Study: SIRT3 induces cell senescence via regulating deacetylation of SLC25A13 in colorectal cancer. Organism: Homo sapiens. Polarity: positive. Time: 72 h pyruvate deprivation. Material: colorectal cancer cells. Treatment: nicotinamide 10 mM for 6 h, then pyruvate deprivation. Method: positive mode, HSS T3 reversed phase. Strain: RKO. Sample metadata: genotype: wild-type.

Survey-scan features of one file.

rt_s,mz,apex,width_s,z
5,115.0750,7.3e5,9,-
18,115.0750,7.1e5,12,-
26,115.0749,6.5e5,6,-
26,218.0224,4.7e5,51,-
31,130.9785,2.5e5,58,-
32,238.0485,4.2e5,52,-
37,115.0750,6.7e5,13,-
40,224.0619,2.4e5,24,-
41,84.0837,4.6e5,29,-
41,165.9915,3.2e5,45,-
45,471.7932,3.5e5,43,-
45,239.2356,2.4e5,18,-
46,306.8902,2.8e5,57,-
46,160.9716,2.6e5,36,-
46,264.3794,6.6e5,36,-
48,292.3740,8.1e5,34,-
48,489.8034,3.1e5,41,-
49,250.3820,3.1e5,35,-
49,248.0328,3.0e5,51,-
51,270.8374,2.7e5,38,-
51,160.9647,2.4e5,55,-
54,115.0750,6.9e5,23,-
54,255.3741,6.9e5,23,-
54,135.9557,3.0e5,49,-
55,266.8819,4.6e5,15,-
55,252.8715,4.2e5,29,-
55,236.0329,2.5e5,46,-
55,291.3763,2.5e5,33,-
55,225.1303,2.4e5,47,-
56,280.8662,1.2e6,37,-
56,301.8866,3.1e5,38,-
57,223.9963,2.9e5,51,-
58,163.9394,3.7e6,43,-
58,177.9914,2.1e6,43,-
58,181.9499,1.9e6,22,-
58,196.0019,1.7e6,34,-
58,136.9526,1.5e6,36,-
58,205.9862,9.6e5,43,-
58,176.9836,3.1e5,52,-
59,570.7094,5.6e5,28,-
